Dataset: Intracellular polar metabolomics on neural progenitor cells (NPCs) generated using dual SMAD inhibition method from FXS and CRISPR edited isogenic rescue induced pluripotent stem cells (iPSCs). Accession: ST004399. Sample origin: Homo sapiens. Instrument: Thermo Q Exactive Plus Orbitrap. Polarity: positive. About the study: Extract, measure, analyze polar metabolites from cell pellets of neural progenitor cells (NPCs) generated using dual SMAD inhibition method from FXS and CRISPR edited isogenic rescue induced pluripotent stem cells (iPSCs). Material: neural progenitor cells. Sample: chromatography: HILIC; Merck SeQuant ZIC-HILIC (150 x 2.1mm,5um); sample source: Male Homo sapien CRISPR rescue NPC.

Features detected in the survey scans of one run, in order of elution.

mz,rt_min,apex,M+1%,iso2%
100.040,13.89,3.1e4,-,-
147.092,13.89,3.1e4,-,-
192.098,13.89,2.7e4,-,-
156.065,13.92,3.5e4,-,-
206.081,13.92,3.4e4,-,-
105.066,13.92,3.1e4,-,-
118.082,13.94,8.1e4,-,-
123.051,13.94,5.1e4,-,-
152.107,13.94,4.2e4,-,-
118.092,13.94,3.2e4,-,-
164.930,13.97,4.9e4,-,-
89.073,13.97,4.8e4,-,-
130.123,13.97,3.8e4,-,-
240.142,13.97,3.7e4,-,-
147.084,13.97,3.5e4,-,-
134.071,13.97,3.2e4,-,-
217.950,13.99,5.1e4,-,-
115.050,13.99,4.0e4,-,-
172.169,13.99,3.8e4,-,-
319.923,13.99,3.7e4,-,-
150.112,14.01,5.3e4,-,-
142.142,14.01,4.2e4,-,-
125.060,14.01,3.2e4,-,-
174.112,14.01,3.1e4,-,-
122.086,14.04,4.6e4,-,-
178.035,14.04,4.5e4,-,-
97.084,14.04,3.5e4,-,-
112.112,14.04,3.1e4,-,-
117.066,14.06,3.7e4,-,-
215.157,14.09,4.4e4,-,-
126.128,14.09,3.9e4,-,-
360.149,14.11,5.0e4,-,-
142.026,14.11,3.5e4,-,-
135.080,14.11,3.2e4,-,-
709.789,14.13,7.6e4,-,-
123.060,14.13,6.5e4,-,-
222.112,14.13,6.0e4,-,-
136.067,14.13,5.5e4,-,-
105.106,14.13,4.6e4,-,-
285.200,14.13,4.4e4,-,-
529.971,14.13,4.2e4,-,-
828.086,14.13,4.1e4,99,-
100.040,14.13,3.7e4,-,-
452.880,14.13,3.1e4,-,-
618.072,14.16,9.3e4,-,-
268.118,14.16,5.9e4,-,-
212.105,14.16,5.6e4,-,-
219.105,14.16,3.6e4,-,-
164.128,14.16,3.3e4,-,-
146.137,14.16,2.9e4,-,-
331.944,14.16,2.8e4,-,-
706.367,14.21,4.8e4,-,-
195.088,14.21,4.1e4,-,-
171.138,14.21,3.5e4,-,-
174.076,14.21,3.1e4,-,-
91.055,14.23,1.0e5,-,-
268.119,14.23,4.9e4,-,-
317.934,14.23,3.9e4,-,-
190.097,14.23,2.7e4,-,-
123.060,14.26,4.9e4,-,-
148.087,14.28,3.9e4,-,-
222.181,14.28,3.7e4,-,-
201.972,14.28,3.3e4,-,-
253.147,14.28,3.1e4,-,-
617.947,14.30,6.7e4,-,-
278.247,14.30,3.1e4,-,-
118.082,14.33,7.7e4,-,-
88.073,14.33,6.8e4,-,-
74.095,14.33,6.5e4,-,-
828.254,14.33,5.4e4,-,-
133.134,14.33,3.7e4,-,-
170.117,14.33,3.6e4,-,-
112.112,14.35,4.2e4,-,-
129.139,14.35,3.3e4,-,-
706.224,14.38,6.5e4,-,-
180.044,14.38,4.1e4,-,-
122.060,14.38,4.1e4,-,-
192.098,14.38,3.7e4,-,-
154.122,14.38,3.5e4,-,-
175.086,14.38,3.3e4,-,-
123.051,14.40,4.7e4,-,-
136.056,14.40,4.1e4,-,-
188.139,14.40,3.5e4,-,-
142.026,14.40,3.4e4,-,-
248.077,14.40,3.2e4,-,-
130.123,14.40,3.0e4,-,-
201.160,14.40,2.8e4,-,-
123.060,14.42,4.6e4,-,-
118.082,14.45,7.9e4,-,-
710.363,14.45,5.1e4,-,-
120.081,14.45,4.7e4,-,-
142.142,14.45,3.1e4,-,-
215.157,14.47,4.0e4,-,-
185.165,14.50,4.5e4,-,-
163.144,14.50,3.5e4,-,-
91.054,14.52,8.7e4,-,-
105.106,14.52,4.8e4,-,-
122.086,14.52,4.8e4,-,-
617.947,14.57,5.6e4,-,-
133.079,14.57,4.7e4,-,-
